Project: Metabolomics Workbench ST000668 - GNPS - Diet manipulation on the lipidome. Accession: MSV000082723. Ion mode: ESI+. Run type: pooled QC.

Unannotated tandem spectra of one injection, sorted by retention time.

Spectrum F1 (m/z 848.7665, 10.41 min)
big peaks, above 40% of base peak | 549.4802, 551.4956, 575.4956, 577.5100, 603.5269, 848.7571
mid-size peaks, 10-40% | 831.7347
small peaks, below 10% | 239.2358, 263.2357, 265.2512, 313.2720, 547.4668, 573.6610, 576.5046, 576.8651, 577.0645, 577.2504, 846.0449

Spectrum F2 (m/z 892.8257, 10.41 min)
big peaks, above 40% of base peak | 886.7772
mid-size peaks, 10-40% | 575.5001, 587.4988, 589.5129, 599.4958, 601.5112, 869.7504, 892.8215
small peaks, below 10% | 88.1134, 549.4814, 551.4977, 577.5144, 591.5283, 613.5135, 863.7769, 868.8345

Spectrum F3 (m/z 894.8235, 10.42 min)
big peaks, above 40% of base peak | 886.7773, 892.8221
mid-size peaks, 10-40% | 575.4987, 587.4977, 589.5161, 599.4982, 601.5114, 894.8331
small peaks, below 10% | 549.4805, 577.5147, 591.5311, 863.7733, 868.8320, 869.7553, 892.7370

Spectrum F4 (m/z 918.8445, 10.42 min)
big peaks, above 40% of base peak | 613.8878, 614.8920, 918.8394
mid-size peaks, 10-40% | 88.1140
small peaks, below 10% | 612.8808, 615.8931, 886.7759, 894.8321

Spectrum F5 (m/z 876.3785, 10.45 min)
big peaks, above 40% of base peak | 575.4995, 576.5027, 577.5087, 578.5175, 579.5216, 601.5147, 602.5184, 603.5220
mid-size peaks, 10-40% | 859.7607
small peaks, below 10% | 263.2358, 604.5335, 605.5372, 858.7563

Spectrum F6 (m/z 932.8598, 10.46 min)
big peaks, above 40% of base peak | 879.7337, 929.7515, 929.8225, 932.8544
mid-size peaks, 10-40% | 102.1280

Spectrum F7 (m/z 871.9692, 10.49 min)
big peaks, above 40% of base peak | 537.4832, 810.7482
mid-size peaks, 10-40% | 523.4690, 551.4990, 565.5124, 810.5931
small peaks, below 10% | 184.0735, 369.3497, 509.4531

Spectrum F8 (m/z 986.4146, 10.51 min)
big peaks, above 40% of base peak | 611.8753, 612.8801, 915.8024, 916.3319, 986.4073
mid-size peaks, 10-40% | 88.1130, 610.8690, 613.8874, 915.3289
small peaks, below 10% | 102.1282, 601.5146, 603.5295

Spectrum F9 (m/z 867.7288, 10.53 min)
big peaks, above 40% of base peak | 369.3510
mid-size peaks, 10-40% | 714.6135, 867.7377
small peaks, below 10% | 147.1164, 161.1314

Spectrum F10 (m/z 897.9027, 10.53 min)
big peaks, above 40% of base peak | 369.3508, 867.7352
mid-size peaks, 10-40% | 714.6132

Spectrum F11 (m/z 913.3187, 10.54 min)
big peaks, above 40% of base peak | 913.3165
mid-size peaks, 10-40% | 591.5298, 608.8574, 609.8643, 610.8711, 611.8763, 867.7361, 894.8577
small peaks, below 10% | 264.2681, 369.3495, 592.5369, 612.8826, 613.5167, 613.8859, 614.6230, 895.7690, 895.8632, 897.7241

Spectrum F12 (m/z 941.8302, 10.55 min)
big peaks, above 40% of base peak | 913.3142, 938.8105, 941.8226
mid-size peaks, 10-40% | 59.0624, 913.7988
small peaks, below 10% | 591.5309, 608.8553, 609.8630, 610.8704, 611.8767, 617.5463, 625.5151, 639.5283, 641.5424, 651.5315, 912.7979, 920.8660, 921.7815

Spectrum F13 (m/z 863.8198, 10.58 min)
big peaks, above 40% of base peak | 563.5012, 564.5046, 589.5164, 590.5200
mid-size peaks, 10-40% | 565.5150, 566.5193, 575.5004, 576.5032, 577.5162, 578.5195, 603.5317, 604.5350
small peaks, below 10% | 561.4834, 562.4885, 591.5317, 592.5347, 846.7597

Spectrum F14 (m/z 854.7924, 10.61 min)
big peaks, above 40% of base peak | 551.4995, 577.5151
mid-size peaks, 10-40% | 854.7922
small peaks, below 10% | 549.4832, 579.5256, 605.5447

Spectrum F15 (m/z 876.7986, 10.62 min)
big peaks, above 40% of base peak | 577.5125, 603.5275, 876.7898
mid-size peaks, 10-40% | 575.4988, 578.5284, 579.0800, 579.2679, 605.5329, 859.7666
small peaks, below 10% | 265.2509, 339.2881, 578.9214, 579.5212, 601.6028, 604.5618, 605.1351, 605.3259, 873.9867

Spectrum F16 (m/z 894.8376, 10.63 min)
big peaks, above 40% of base peak | 589.5161, 888.7946, 891.8101
mid-size peaks, 10-40% | 577.5148, 591.5308, 592.5316, 601.5132, 603.5290, 870.8532, 894.8425
small peaks, below 10% | 88.1133, 575.5004, 604.5367, 615.5310

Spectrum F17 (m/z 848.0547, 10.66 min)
big peaks, above 40% of base peak | 369.3495, 577.5150
mid-size peaks, 10-40% | 673.5888
small peaks, below 10% | 161.1304, 257.2252

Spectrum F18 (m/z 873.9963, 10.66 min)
big peaks, above 40% of base peak | 369.3507, 577.5135
mid-size peaks, 10-40% | 673.5886
small peaks, below 10% | 149.1311, 161.1354, 215.1770, 273.2595, 313.2722, 550.4846, 575.5093, 576.5131, 601.5198, 602.5392, 603.5203, 847.7661, 848.7603

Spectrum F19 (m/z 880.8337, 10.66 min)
big peaks, above 40% of base peak | 369.3490, 577.5152, 579.5219, 580.5253, 581.5277, 606.5415
mid-size peaks, 10-40% | 578.5164, 605.5379, 607.5435, 673.5864, 873.7664
small peaks, below 10% | 575.5001, 576.5043, 582.5424, 601.5214, 604.5307, 847.7534, 874.7827

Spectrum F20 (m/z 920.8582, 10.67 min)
big peaks, above 40% of base peak | 882.7529, 920.8550
mid-size peaks, 10-40% | 88.1130, 881.7480, 917.8186

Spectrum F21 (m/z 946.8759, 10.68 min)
big peaks, above 40% of base peak | 946.8717
mid-size peaks, 10-40% | 88.1136, 882.7531, 920.8553
small peaks, below 10% | 881.7494, 917.8194

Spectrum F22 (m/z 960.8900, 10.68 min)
big peaks, above 40% of base peak | 946.8715, 960.8866
mid-size peaks, 10-40% | 102.1285
small peaks, below 10% | 882.7516, 920.8547

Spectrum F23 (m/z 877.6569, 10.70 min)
big peaks, above 40% of base peak | 577.5146, 578.5178, 603.5306, 604.5339
mid-size peaks, 10-40% | 576.5045, 580.5336
small peaks, below 10% | 265.2527, 575.5009, 579.5309, 606.5482, 860.7731, 874.9882

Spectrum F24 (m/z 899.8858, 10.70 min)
big peaks, above 40% of base peak | 577.5160, 578.5200, 604.5354
mid-size peaks, 10-40% | 603.5316, 877.8005
small peaks, below 10% | 265.2525, 575.5011, 576.5024, 579.5323, 580.5356

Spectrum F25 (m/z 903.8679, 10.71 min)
big peaks, above 40% of base peak | 603.5305, 604.5336
mid-size peaks, 10-40% | 601.5163, 602.5201, 605.5482, 606.5500, 886.7895
small peaks, below 10% | 578.5192, 629.5464, 630.5500, 900.9148

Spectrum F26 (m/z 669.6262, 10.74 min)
big peaks, above 40% of base peak | 370.3520, 371.3552, 372.3584, 669.6213
mid-size peaks, 10-40% | 369.3482

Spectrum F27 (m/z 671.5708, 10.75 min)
big peaks, above 40% of base peak | 370.3515, 371.3553, 671.5673
mid-size peaks, 10-40% | 369.3473, 372.3589, 669.6220
small peaks, below 10% | 303.2275

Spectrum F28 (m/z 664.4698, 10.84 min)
big peaks, above 40% of base peak | 369.3502
mid-size peaks, 10-40% | 577.4188, 647.5575
small peaks, below 10% | 147.1152, 161.1450, 174.9713, 189.1684, 215.1764, 219.2150, 367.3290, 367.3457, 496.2557, 608.3767

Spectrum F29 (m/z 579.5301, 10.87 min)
big peaks, above 40% of base peak | 383.3296, 579.5306
mid-size peaks, 10-40% | 135.1179, 161.1310, 383.3653
small peaks, below 10% | 57.0711, 71.0851, 123.1187, 133.0998, 137.1346, 147.1156, 163.1457, 201.1673, 239.2379, 383.3922

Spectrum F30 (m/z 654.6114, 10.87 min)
big peaks, above 40% of base peak | 579.5280
mid-size peaks, 10-40% | 369.3490, 383.3300, 383.3642, 654.6102
small peaks, below 10% | 135.1193, 137.1272, 147.1144, 149.1329, 161.1298, 175.1485, 193.1909, 516.3047

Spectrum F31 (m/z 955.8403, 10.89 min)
big peaks, above 40% of base peak | 883.7651, 948.8870, 955.8438
small peaks, below 10% | 577.5120, 579.5298, 605.5479, 634.5782, 901.8021

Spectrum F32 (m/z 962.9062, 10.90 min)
big peaks, above 40% of base peak | 883.7657, 948.8862, 955.8411, 962.9011
mid-size peaks, 10-40% | 102.1285
small peaks, below 10% | 577.5117, 579.5288, 605.5428, 606.5452, 633.5847, 634.5775, 654.5499, 656.5623, 878.7996, 901.7398, 901.8029, 938.8145

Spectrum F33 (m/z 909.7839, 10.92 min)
big peaks, above 40% of base peak | 909.7820
mid-size peaks, 10-40% | 603.5308, 605.5456
small peaks, below 10% | 577.5148, 579.5295, 607.5577, 627.5271, 631.5613, 904.8255

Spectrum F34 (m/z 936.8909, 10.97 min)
big peaks, above 40% of base peak | 936.8862
mid-size peaks, 10-40% | 88.1132, 369.3500
small peaks, below 10% | 668.6288, 933.8792

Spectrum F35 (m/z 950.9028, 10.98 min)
big peaks, above 40% of base peak | 936.8851, 950.9011
mid-size peaks, 10-40% | 102.1281, 936.8003

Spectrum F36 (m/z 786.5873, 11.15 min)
big peaks, above 40% of base peak | 786.5920
mid-size peaks, 10-40% | 149.0222, 184.0726, 478.3871, 492.4010
small peaks, below 10% | 167.0350, 185.0715, 191.0689, 209.0813, 251.0456, 279.1597, 363.1743, 371.3555, 383.3312, 383.3687, 391.2813, 419.2321, 475.2852

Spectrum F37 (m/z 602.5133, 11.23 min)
big peaks, above 40% of base peak | 370.3525, 429.3711
mid-size peaks, 10-40% | 165.0904
small peaks, below 10% | 88.1133, 177.0899, 191.1042, 602.5151

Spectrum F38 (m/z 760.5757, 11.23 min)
big peaks, above 40% of base peak | 760.5778
mid-size peaks, 10-40% | 184.0726, 370.3532, 429.3705
small peaks, below 10% | 165.0906, 185.0754, 369.3479, 602.5139

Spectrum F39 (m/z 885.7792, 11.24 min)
big peaks, above 40% of base peak | 577.5154, 760.5760, 876.7908
mid-size peaks, 10-40% | 603.5291, 885.7760
small peaks, below 10% | 429.3703, 575.4975, 579.5263, 602.5182, 876.6877

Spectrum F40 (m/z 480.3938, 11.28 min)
big peaks, above 40% of base peak | 88.1135, 149.0226, 195.0166, 219.0565, 237.0632, 279.0925
mid-size peaks, 10-40% | 89.1156, 177.0075, 177.0421, 195.0537, 219.0904, 237.0983, 279.1447, 480.3935
small peaks, below 10% | 159.0259, 191.0706, 205.0845, 209.0795

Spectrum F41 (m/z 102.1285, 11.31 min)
big peaks, above 40% of base peak | 102.1286
mid-size peaks, 10-40% | 60.0467, 60.0835
small peaks, below 10% | 58.0682

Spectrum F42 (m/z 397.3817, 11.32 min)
big peaks, above 40% of base peak | 149.0227
mid-size peaks, 10-40% | 167.0328, 391.2822
small peaks, below 10% | 191.0683, 279.1585, 383.3289

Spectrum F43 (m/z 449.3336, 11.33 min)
big peaks, above 40% of base peak | 149.0223, 391.2829, 413.2639
mid-size peaks, 10-40% | 59.0628, 167.0337, 191.0710, 209.0813, 301.1414, 383.3292, 449.3363
small peaks, below 10% | 59.0729, 189.0149, 279.1544, 397.2694, 397.3116, 397.3777, 411.9373

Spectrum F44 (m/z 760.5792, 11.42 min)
big peaks, above 40% of base peak | 369.3496, 760.5776
mid-size peaks, 10-40% | 184.0725, 429.3709, 670.6464

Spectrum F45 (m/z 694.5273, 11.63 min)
big peaks, above 40% of base peak | 413.2641, 579.5312
mid-size peaks, 10-40% | 694.5352
small peaks, below 10% | 301.1412

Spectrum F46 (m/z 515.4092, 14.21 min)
big peaks, above 40% of base peak | 515.4111
mid-size peaks, 10-40% | 125.1065, 143.0150, 329.2135, 455.2140
small peaks, below 10% | 55.0205, 59.0653, 88.1137, 161.0315, 178.9605, 260.9659, 342.9639, 413.2676, 414.2750, 437.2084

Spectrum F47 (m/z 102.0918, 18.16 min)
big peaks, above 40% of base peak | 60.0468
mid-size peaks, 10-40% | 60.0830, 102.0918

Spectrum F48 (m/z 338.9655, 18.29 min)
big peaks, above 40% of base peak | 195.0170, 237.0272, 237.0636, 292.9846, 338.9680
mid-size peaks, 10-40% | 177.0058, 195.0523, 208.9643, 219.0518, 274.9741, 276.1971, 279.0727, 279.1126, 317.0132, 335.0323
small peaks, below 10% | 219.0220, 279.0374, 293.0237
